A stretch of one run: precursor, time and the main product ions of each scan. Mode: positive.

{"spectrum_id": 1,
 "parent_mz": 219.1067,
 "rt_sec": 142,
 "peaks": [[52.9021, 5], [92.0442, 6], [97.0618, 5], [98.9732, 36], [113.0638, 6], [114.0577, 6], [114.9450, 7], [114.9727, 5], [116.9854, 5], [118.9167, 5], [119.0295, 6], [119.0596, 49], [120.0658, 6], [121.1018, 6], [131.0613, 14], [132.0657, 40], [133.0752, 10], [138.9651, 5], [139.0694, 8], [142.1147, 6], [146.0820, 11], [149.0946, 6], [158.0825, 13], [159.0483, 6], [159.0925, 100], [160.0975, 21], [172.0880, 10], [175.0143, 5], [177.0088, 5], [187.0854, 74], [188.0909, 14], [191.9723, 7], [198.9924, 7], [202.1042, 6], [217.1379, 6], [219.1101, 6]]}

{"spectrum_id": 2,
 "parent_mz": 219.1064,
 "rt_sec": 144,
 "peaks": [[67.0439, 14], [93.0563, 12], [98.8727, 13], [98.9761, 46], [99.9474, 14], [102.0318, 11], [109.0361, 10], [112.0932, 12], [114.9472, 10], [115.0560, 14], [119.0600, 43], [120.0600, 36], [124.0897, 13], [125.0130, 16], [131.0598, 47], [132.0667, 50], [132.9598, 11], [140.9531, 10], [141.0145, 12], [141.1255, 11], [143.0622, 11], [145.0737, 43], [146.0734, 14], [146.0944, 11], [150.9751, 11], [157.0772, 17], [158.0777, 11], [158.9581, 11], [159.0911, 93], [160.0936, 10], [170.0463, 14], [172.0855, 15], [187.0873, 100], [188.0880, 23], [200.9807, 11], [217.1412, 23]]}

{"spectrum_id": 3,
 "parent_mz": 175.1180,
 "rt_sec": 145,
 "peaks": [[119.0584, 5], [132.0688, 5], [145.0757, 100], [146.0831, 37]]}

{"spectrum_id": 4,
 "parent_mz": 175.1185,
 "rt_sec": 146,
 "peaks": [[119.0616, 6], [132.0672, 8], [145.0762, 100], [146.0830, 40]]}

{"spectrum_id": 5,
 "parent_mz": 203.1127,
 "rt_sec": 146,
 "peaks": [[66.9396, 17], [98.9536, 15], [98.9745, 16], [103.9511, 14], [110.1226, 14], [118.0523, 42], [119.0595, 100], [119.9721, 16], [120.0637, 28], [121.9632, 13], [123.0747, 14], [124.0854, 14], [125.0928, 12], [126.0883, 14], [129.0446, 24], [131.0607, 23], [132.0664, 38], [133.0788, 12], [139.0118, 12], [141.0142, 13], [141.0898, 12], [141.9462, 15], [145.0172, 15], [145.0713, 32], [146.0845, 14], [158.0877, 13], [160.1031, 13], [163.0135, 28], [167.9855, 14], [168.0990, 14], [169.0853, 18], [174.0839, 16], [185.1082, 33], [186.1060, 14], [187.1283, 19]]}

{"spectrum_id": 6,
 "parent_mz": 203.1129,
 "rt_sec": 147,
 "peaks": [[55.9254, 5], [102.0318, 9], [104.0497, 10], [118.0533, 7], [119.0598, 100], [120.0606, 6], [121.0075, 4], [129.0444, 6], [130.0430, 6], [131.0589, 11], [132.0660, 14], [142.0503, 4], [145.0736, 5], [146.0824, 5], [163.0173, 9], [169.0761, 5], [185.1066, 11], [187.1264, 9]]}

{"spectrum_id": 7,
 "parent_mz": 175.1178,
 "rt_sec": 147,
 "peaks": [[57.9755, 7], [67.9129, 6], [91.8591, 6], [93.0465, 6], [98.9724, 31], [104.0483, 5], [107.0722, 7], [109.0692, 10], [110.9694, 6], [116.9762, 5], [116.9926, 6], [118.0477, 10], [118.9686, 5], [119.0592, 7], [131.0601, 22], [132.0666, 22], [133.0743, 6], [137.0307, 4], [140.9718, 5], [142.9074, 5], [145.0762, 100], [146.0829, 54], [147.0853, 18], [148.1006, 6], [151.0116, 6], [155.0409, 6], [157.0780, 5], [158.0865, 7], [159.0907, 5], [163.0988, 5], [164.0387, 7], [167.9856, 5]]}

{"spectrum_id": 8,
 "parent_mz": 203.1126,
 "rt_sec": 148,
 "peaks": [[71.1045, 5], [77.0863, 5], [98.9767, 5], [100.9758, 5], [101.0598, 6], [101.9694, 5], [102.0197, 5], [104.0506, 6], [110.0642, 5], [111.0889, 5], [118.0524, 8], [118.8733, 5], [119.0602, 100], [120.0630, 10], [122.9654, 5], [129.0470, 5], [131.0223, 6], [131.0589, 18], [132.0659, 5], [133.0749, 5], [140.9695, 5], [145.0776, 5], [147.0618, 6], [157.0745, 10], [158.0816, 9], [158.1591, 5], [159.0507, 5], [163.0170, 6], [169.0880, 6], [170.0823, 8], [172.1088, 6], [173.1105, 15], [182.8610, 5], [185.0787, 6], [185.1104, 9], [186.1157, 5]]}

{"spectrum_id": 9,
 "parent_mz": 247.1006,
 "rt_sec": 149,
 "peaks": [[100.9219, 6], [102.0091, 6], [107.0537, 7], [116.9342, 7], [119.0584, 27], [120.0448, 7], [120.0818, 6], [121.0667, 6], [132.0683, 29], [138.0966, 7], [144.0918, 6], [145.0087, 10], [146.0122, 6], [146.0806, 8], [156.0728, 6], [158.0941, 6], [162.0238, 7], [169.0769, 11], [171.0200, 6], [171.0858, 11], [171.9862, 6], [173.1015, 7], [175.1222, 100], [175.9889, 6], [176.9848, 6], [183.0952, 12], [183.9290, 7], [184.1017, 11], [185.1090, 7], [189.1006, 16], [195.0927, 6], [197.2066, 6], [201.1045, 6], [229.0988, 12], [229.1356, 6], [230.1337, 6]]}

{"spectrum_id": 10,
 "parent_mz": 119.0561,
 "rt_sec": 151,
 "peaks": [[52.0289, 8], [92.0447, 17], [92.0651, 8], [119.0601, 100]]}

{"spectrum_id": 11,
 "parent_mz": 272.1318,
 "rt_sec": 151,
 "peaks": [[63.0788, 13], [98.9715, 27], [104.0605, 12], [105.0569, 13], [110.0705, 12], [114.9449, 17], [119.0603, 100], [121.0623, 11], [128.0393, 12], [131.0568, 37], [131.9645, 12], [132.9574, 60], [136.0743, 41], [137.0799, 25], [142.9537, 19], [145.0287, 12], [145.0766, 11], [154.0835, 18], [159.0933, 12], [167.1079, 12], [173.0309, 14], [173.9603, 35], [185.9312, 12], [189.8948, 11], [191.9684, 31], [192.0906, 13], [200.0174, 12], [209.9445, 13], [210.9367, 12], [212.0966, 21], [214.0880, 13], [239.1017, 16], [254.1268, 42], [255.1363, 17], [257.1369, 12], [272.1329, 22]]}

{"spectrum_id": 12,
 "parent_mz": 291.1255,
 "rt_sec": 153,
 "peaks": [[145.0766, 34], [146.0806, 7], [170.0850, 5], [185.1090, 5], [203.1187, 100], [204.1207, 13], [273.1609, 6]]}

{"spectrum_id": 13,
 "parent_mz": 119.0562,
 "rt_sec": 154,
 "peaks": [[85.1072, 9], [92.0441, 7], [102.0337, 9], [109.8828, 11], [119.0589, 100]]}

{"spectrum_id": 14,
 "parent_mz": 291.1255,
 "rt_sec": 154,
 "peaks": [[99.0448, 6], [119.0583, 11], [123.0801, 10], [129.0223, 6], [131.0564, 9], [132.9529, 6], [133.0740, 8], [133.0973, 7], [134.0788, 6], [135.1147, 7], [142.9536, 6], [145.0761, 21], [146.0856, 24], [147.0835, 10], [157.9666, 6], [158.0841, 7], [162.0897, 6], [172.0984, 7], [173.9611, 9], [183.0913, 6], [185.1040, 10], [185.9297, 6], [191.9782, 7], [192.9295, 7], [198.0733, 7], [203.1184, 100], [204.1222, 19], [204.1589, 6], [209.9245, 14], [209.9878, 8], [231.1167, 8], [255.1501, 16], [256.1462, 9], [259.1274, 6], [273.1652, 20], [291.1286, 6]]}

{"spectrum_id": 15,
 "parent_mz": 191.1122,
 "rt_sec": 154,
 "peaks": [[90.9499, 5], [92.0481, 6], [93.0504, 5], [104.0505, 17], [114.0852, 6], [117.0504, 5], [118.0530, 5], [119.0599, 26], [119.0782, 6], [120.0797, 5], [124.9862, 5], [130.0385, 5], [131.0600, 77], [132.0676, 100], [132.9597, 10], [133.0692, 22], [134.0957, 8], [137.0284, 5], [137.0587, 6], [142.0530, 5], [142.9550, 7], [143.0576, 8], [145.0757, 11], [146.0363, 5], [146.0979, 5], [149.1270, 7], [150.9707, 5], [153.0296, 5], [157.0769, 16], [158.0839, 27], [162.0568, 5], [163.1066, 5], [171.0409, 8], [171.0955, 5], [173.1089, 83], [175.0274, 5]]}

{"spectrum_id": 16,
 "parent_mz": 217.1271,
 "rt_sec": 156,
 "peaks": [[96.9344, 12], [98.9757, 49], [110.0580, 12], [114.9442, 18], [118.0443, 12], [120.0557, 11], [131.0608, 29], [131.9513, 18], [132.0680, 25], [132.9565, 100], [133.0768, 46], [133.9644, 17], [134.0775, 12], [139.0743, 12], [142.9547, 13], [143.0692, 10], [145.0759, 15], [146.0790, 17], [147.0907, 14], [147.1124, 12], [149.9628, 16], [150.9723, 22], [155.0563, 34], [159.0906, 22], [162.0719, 30], [170.9549, 10], [172.0800, 11], [173.1094, 24], [173.9686, 16], [174.9668, 11], [175.1193, 11], [184.0961, 12], [199.1237, 19], [201.0932, 10], [201.1554, 12], [203.1372, 12]]}

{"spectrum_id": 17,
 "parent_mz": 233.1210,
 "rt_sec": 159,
 "peaks": [[119.0584, 5], [131.0594, 13], [132.0678, 41], [133.0745, 7], [145.0780, 13], [158.0859, 5], [159.0930, 6], [171.0934, 5], [173.1070, 9], [187.1228, 90], [188.1268, 15], [215.1188, 100], [216.1212, 8]]}

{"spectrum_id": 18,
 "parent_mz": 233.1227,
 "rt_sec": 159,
 "peaks": [[131.0601, 26], [132.0681, 80], [133.0730, 8], [145.0760, 22], [158.0836, 8], [172.0993, 4], [173.1072, 11], [187.1238, 100], [188.1257, 13], [215.1190, 94], [216.1216, 10]]}

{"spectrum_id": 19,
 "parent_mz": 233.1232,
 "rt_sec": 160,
 "peaks": [[119.0610, 5], [131.0601, 29], [132.0683, 100], [133.0733, 8], [145.0760, 21], [158.0834, 7], [159.0919, 7], [171.0911, 4], [173.1075, 11], [187.1239, 100], [188.1270, 9], [215.1191, 82], [216.1230, 10]]}

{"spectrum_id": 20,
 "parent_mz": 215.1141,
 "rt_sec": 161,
 "peaks": [[92.0498, 8], [98.9713, 12], [107.0742, 8], [114.9478, 35], [115.9556, 8], [116.9254, 7], [119.0612, 19], [120.0786, 8], [124.1117, 10], [130.9647, 9], [131.0578, 16], [131.9518, 12], [132.0693, 24], [132.9574, 100], [133.9575, 17], [135.1008, 7], [138.1268, 10], [140.9590, 13], [141.0616, 8], [142.9537, 50], [143.9530, 8], [146.0819, 7], [150.9684, 20], [152.9655, 7], [153.9801, 8], [155.9733, 30], [157.0731, 9], [158.9940, 9], [160.1058, 9], [160.9120, 9], [169.0810, 8], [170.9706, 7], [180.0536, 7], [187.1223, 12], [188.0605, 8], [191.9844, 8]]}

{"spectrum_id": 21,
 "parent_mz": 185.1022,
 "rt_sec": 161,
 "peaks": [[72.0856, 9], [101.0058, 7], [102.9959, 12], [108.0209, 13], [108.0787, 7], [109.0651, 7], [110.9527, 8], [114.0470, 7], [120.0491, 7], [120.0731, 9], [122.9668, 12], [123.0758, 17], [123.1146, 9], [129.0440, 13], [130.0475, 7], [132.0714, 10], [133.0055, 10], [135.1100, 10], [143.0581, 20], [144.0773, 11], [145.0047, 18], [145.0526, 8], [145.0742, 10], [146.0158, 15], [152.1280, 6], [156.0777, 11], [157.0759, 16], [159.0932, 8], [160.9650, 9], [161.0911, 7], [168.0704, 7], [169.0769, 100], [170.0826, 68], [171.0844, 10], [181.0209, 9], [183.0923, 9]]}

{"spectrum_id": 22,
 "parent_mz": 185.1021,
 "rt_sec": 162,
 "peaks": [[98.9675, 21], [101.0158, 29], [102.0317, 22], [102.9957, 20], [103.0506, 19], [104.9987, 21], [107.0825, 27], [109.0630, 24], [115.9685, 20], [116.0456, 20], [118.9795, 21], [119.0576, 22], [120.0360, 25], [121.0076, 25], [121.0601, 24], [123.0803, 25], [129.0443, 73], [130.0397, 41], [132.0646, 26], [135.9388, 22], [136.0895, 24], [136.9911, 28], [137.1378, 20], [139.0658, 22], [142.0529, 20], [143.0612, 41], [145.0143, 19], [145.0526, 22], [148.0546, 23], [157.0745, 89], [163.0121, 24], [166.0222, 20], [169.0780, 97], [170.0820, 100], [170.1109, 20], [171.0850, 21]]}

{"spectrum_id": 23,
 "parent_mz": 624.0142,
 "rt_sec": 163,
 "peaks": [[477.9854, 5], [540.0073, 11], [558.0173, 5], [622.0283, 100]]}

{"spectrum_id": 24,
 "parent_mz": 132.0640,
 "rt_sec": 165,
 "peaks": [[46.9491, 59], [55.9582, 43], [92.0488, 100], [104.0478, 67], [109.1461, 64], [113.8517, 66], [118.0530, 67], [129.0494, 53], [130.0408, 40]]}

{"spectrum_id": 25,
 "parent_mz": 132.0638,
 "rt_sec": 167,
 "peaks": [[72.0586, 42], [100.0706, 53], [104.0480, 38], [105.0447, 47], [110.0559, 36], [118.0508, 30], [132.0672, 100]]}

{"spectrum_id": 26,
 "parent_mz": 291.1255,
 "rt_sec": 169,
 "peaks": [[119.0573, 4], [145.0759, 31], [146.0822, 8], [203.1181, 100], [204.1240, 13], [231.1120, 7]]}

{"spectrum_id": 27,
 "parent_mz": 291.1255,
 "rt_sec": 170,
 "peaks": [[111.1164, 7], [145.0756, 37], [146.0815, 11], [185.1061, 5], [203.1187, 100], [204.1202, 16], [205.1247, 5], [231.1144, 6], [249.1214, 4]]}

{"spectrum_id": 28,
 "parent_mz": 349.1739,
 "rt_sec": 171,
 "peaks": [[98.9755, 5], [112.9897, 4], [119.0555, 8], [131.0041, 6], [131.9595, 5], [132.0677, 6], [134.0926, 5], [156.9884, 5], [159.0909, 5], [160.0504, 5], [166.1248, 5], [173.0754, 5], [174.9021, 6], [175.1230, 100], [176.0818, 5], [176.1243, 14], [180.9808, 4], [183.1147, 5], [187.1318, 4], [187.9815, 6], [191.9805, 5], [194.1135, 4], [201.0538, 5], [207.0617, 4], [213.1435, 5], [216.0040, 5], [219.1072, 5], [221.0424, 6], [270.1483, 5], [274.0946, 5], [278.0297, 5], [295.1530, 5], [319.1647, 4], [320.1666, 5], [329.9007, 4], [347.1607, 6]]}

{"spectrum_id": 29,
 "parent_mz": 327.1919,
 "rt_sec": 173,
 "peaks": [[53.0179, 14], [98.0931, 10], [101.0777, 10], [101.9272, 12], [104.0442, 9], [119.0988, 9], [122.0928, 14], [131.0591, 100], [132.0629, 16], [132.9619, 13], [135.1030, 12], [137.0563, 9], [137.1215, 9], [148.1441, 11], [156.9881, 12], [172.0331, 10], [175.0851, 17], [176.0917, 10], [189.0817, 9], [193.0482, 10], [204.1105, 9], [204.9837, 14], [207.0559, 11], [207.9754, 10], [213.0157, 9], [225.0397, 11], [239.0096, 9], [264.0707, 9], [265.0735, 9], [267.1203, 11], [271.0478, 11], [279.1847, 9], [281.1366, 10], [282.0862, 10], [291.1013, 10], [311.1650, 11]]}

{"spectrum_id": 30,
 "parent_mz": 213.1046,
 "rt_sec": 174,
 "peaks": [[98.9873, 7], [102.0296, 8], [107.0804, 6], [109.0858, 8], [110.1104, 9], [112.0762, 8], [114.9273, 7], [114.9477, 25], [119.0792, 6], [123.0792, 6], [124.9927, 8], [128.9477, 7], [129.9551, 13], [130.9629, 11], [131.9488, 16], [132.0681, 7], [132.9575, 100], [134.0648, 7], [135.1076, 7], [139.0785, 13], [140.9596, 14], [142.9525, 49], [143.0615, 11], [144.0694, 12], [147.0547, 7], [149.9592, 11], [150.9670, 22], [157.0787, 13], [158.9384, 8], [160.1057, 6], [169.0625, 6], [173.9554, 8], [177.1038, 8], [191.9753, 8], [199.1212, 29], [209.9830, 8]]}

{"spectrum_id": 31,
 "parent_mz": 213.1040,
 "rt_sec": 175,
 "peaks": [[92.0116, 10], [94.0197, 12], [104.0077, 11], [106.0396, 10], [109.0982, 11], [111.9824, 22], [112.9516, 14], [112.9890, 21], [114.9461, 32], [116.9248, 11], [116.9642, 12], [129.0425, 13], [130.9617, 26], [131.9544, 23], [132.9576, 100], [133.9606, 11], [135.0175, 10], [137.1030, 10], [139.0704, 14], [142.9526, 81], [143.0569, 10], [144.0689, 18], [145.0956, 10], [149.1090, 10], [149.9621, 20], [150.9700, 53], [151.0946, 12], [155.9760, 19], [159.0621, 10], [173.9788, 12], [181.0716, 11], [185.0698, 14], [191.9716, 16], [194.1216, 11], [201.0508, 10], [211.1072, 10]]}

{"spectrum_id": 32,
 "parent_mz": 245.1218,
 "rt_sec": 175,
 "peaks": [[101.0117, 8], [119.0585, 10], [131.0595, 33], [132.0668, 88], [133.0734, 18], [145.0036, 10], [145.0737, 30], [146.0874, 7], [156.0664, 19], [157.0766, 8], [158.0835, 11], [159.0549, 14], [159.0957, 12], [163.0149, 12], [163.0392, 8], [169.0797, 18], [170.0814, 10], [171.0917, 60], [172.0967, 40], [173.1050, 8], [174.1049, 7], [174.1443, 7], [177.1091, 11], [182.0829, 10], [183.0929, 13], [184.0988, 13], [185.1085, 12], [187.1297, 10], [199.1247, 35], [201.1354, 21], [209.1088, 23], [211.1203, 8], [212.0923, 7], [227.1183, 100], [228.1212, 27], [229.1237, 10]]}

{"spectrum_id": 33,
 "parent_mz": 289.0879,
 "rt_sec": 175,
 "peaks": [[92.0555, 8], [95.0580, 7], [98.9752, 25], [108.0787, 7], [112.9917, 8], [118.0528, 7], [119.0577, 19], [120.0626, 7], [123.0770, 7], [131.0745, 8], [132.0668, 11], [136.0802, 10], [146.0865, 8], [155.1771, 7], [158.0936, 7], [159.0857, 7], [160.1006, 7], [164.0882, 7], [172.0956, 7], [173.0439, 7], [173.1066, 7], [175.1166, 8], [183.0653, 8], [183.9326, 7], [189.1090, 8], [191.0712, 7], [211.1159, 10], [213.1114, 18], [220.0116, 9], [226.1118, 8], [244.1761, 8], [245.1635, 100], [255.1571, 8], [271.1449, 12], [272.2144, 7], [287.1013, 7]]}

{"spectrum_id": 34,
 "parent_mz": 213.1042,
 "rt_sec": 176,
 "peaks": [[90.9449, 12], [92.0574, 24], [100.9378, 9], [107.0865, 10], [114.9462, 51], [119.0836, 11], [121.0819, 9], [130.9599, 26], [131.0581, 10], [131.9522, 16], [132.9588, 100], [138.9883, 9], [139.0048, 9], [139.0751, 9], [140.0474, 24], [140.1042, 9], [142.9532, 58], [143.0857, 9], [148.1175, 10], [148.9695, 10], [149.9611, 23], [150.9672, 22], [151.0763, 17], [153.0171, 9], [153.9805, 10], [155.9707, 10], [157.0630, 10], [158.9389, 12], [161.0961, 9], [167.0606, 38], [168.0629, 10], [171.0693, 10], [186.1020, 10], [191.9751, 21], [194.0413, 9], [197.0864, 11]]}

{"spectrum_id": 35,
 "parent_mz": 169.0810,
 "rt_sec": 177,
 "peaks": [[51.0198, 11], [87.0537, 6], [94.0390, 14], [101.0638, 7], [105.0732, 8], [107.0496, 10], [108.0534, 7], [109.0007, 7], [109.0624, 90], [110.0705, 11], [111.0427, 29], [112.0489, 5], [116.0992, 8], [117.0568, 8], [120.9988, 6], [123.0396, 7], [123.0797, 100], [124.0851, 7], [125.0551, 9], [125.0840, 6], [127.0735, 8], [128.0483, 7], [130.0680, 6], [131.0561, 7], [132.9987, 8], [133.0331, 13], [134.0948, 8], [137.0237, 5], [137.0796, 8], [139.0893, 10], [140.0925, 6], [147.9651, 9], [149.0265, 6]]}

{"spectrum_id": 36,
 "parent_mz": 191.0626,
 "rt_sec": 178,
 "peaks": [[98.9755, 13], [102.0478, 10], [103.0535, 11], [105.0508, 13], [106.0560, 10], [108.0746, 9], [108.0953, 8], [112.9891, 22], [114.9463, 10], [115.0089, 12], [118.0529, 12], [119.0599, 100], [120.0653, 17], [120.0905, 9], [122.8808, 12], [130.0663, 21], [131.0619, 17], [131.0892, 12], [132.9567, 27], [133.0835, 11], [134.0979, 11], [134.9367, 9], [142.9582, 12], [145.0759, 47], [146.0786, 34], [146.9171, 8], [148.1055, 9], [150.9628, 11], [155.0360, 9], [166.0223, 11], [171.1058, 10], [173.0832, 9], [174.0794, 14], [175.1167, 10], [178.0049, 10], [187.0941, 11]]}

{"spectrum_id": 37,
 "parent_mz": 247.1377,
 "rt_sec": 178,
 "peaks": [[65.0719, 14], [109.0983, 11], [111.0449, 11], [114.9812, 11], [119.0598, 18], [129.9025, 13], [131.0602, 16], [132.0680, 17], [134.0626, 13], [134.9575, 14], [144.0701, 12], [145.0441, 11], [145.0762, 50], [146.0829, 19], [146.9750, 11], [150.1015, 11], [156.0660, 12], [160.1135, 12], [164.0603, 11], [164.1061, 18], [166.9460, 14], [171.0911, 20], [172.0997, 34], [175.1141, 11], [177.1077, 16], [186.0614, 12], [187.1242, 100], [188.1304, 18], [199.1279, 21], [200.1215, 11], [202.9077, 12], [206.1384, 12], [207.1418, 11], [211.1247, 12], [227.1127, 15], [245.2028, 15]]}

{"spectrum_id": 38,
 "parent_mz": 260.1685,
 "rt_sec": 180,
 "peaks": [[56.0043, 9], [98.9739, 72], [104.0402, 8], [114.9407, 8], [119.0600, 12], [123.0758, 9], [125.9864, 8], [127.9605, 9], [131.0609, 18], [132.0678, 92], [133.0720, 13], [134.9598, 9], [140.9577, 9], [145.0765, 18], [153.0910, 11], [159.0072, 10], [159.0923, 19], [172.0592, 12], [172.1001, 14], [173.1078, 13], [178.0871, 8], [182.9658, 11], [185.1051, 8], [187.1249, 24], [195.9769, 10], [201.1413, 9], [203.1316, 9], [204.1390, 10], [215.1564, 37], [216.1574, 19], [225.1442, 9], [226.1120, 8], [241.1339, 21], [243.1502, 100], [244.1584, 21], [245.0938, 8]]}

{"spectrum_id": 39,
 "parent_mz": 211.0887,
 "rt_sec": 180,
 "peaks": [[92.0536, 34], [93.0676, 31], [108.0787, 31], [109.8536, 28], [112.9567, 46], [114.9577, 34], [119.0164, 29], [121.0294, 32], [123.0903, 39], [131.0610, 37], [132.0783, 42], [132.9505, 35], [140.0493, 40], [141.0167, 37], [144.0675, 36], [146.0915, 38], [152.0054, 43], [153.0246, 36], [153.9041, 31], [157.0723, 66], [166.0812, 34], [167.0610, 96], [168.0664, 69], [180.1017, 31], [180.1417, 30], [183.0385, 38], [183.0950, 34], [184.0888, 100], [184.1162, 29], [188.1272, 36], [192.1016, 31], [194.0693, 98], [195.0809, 81], [197.1032, 36], [205.0292, 33], [207.0044, 30]]}

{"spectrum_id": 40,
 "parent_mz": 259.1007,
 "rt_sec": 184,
 "peaks": [[92.0478, 8], [98.9739, 45], [107.0721, 8], [119.0593, 100], [125.0617, 10], [131.0596, 18], [132.0679, 17], [132.9556, 18], [133.0766, 13], [137.0958, 8], [139.0077, 9], [141.0520, 9], [144.0866, 9], [146.0842, 8], [147.0595, 9], [153.9212, 11], [155.0681, 9], [158.0165, 9], [165.0193, 14], [168.1007, 9], [171.0355, 9], [173.1171, 9], [175.1298, 8], [177.0588, 11], [180.0989, 8], [182.0814, 13], [183.0895, 13], [185.1051, 13], [199.0034, 9], [199.1241, 16], [199.9808, 9], [200.0918, 10], [213.1395, 9], [225.0128, 9], [228.1138, 10], [241.1349, 18]]}

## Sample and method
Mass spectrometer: impact
Material: sea spray aerosol
Method: injection 10 uL
Extract: aerosol headspace collection
Study: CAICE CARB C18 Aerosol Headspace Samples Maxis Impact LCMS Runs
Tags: CAICE
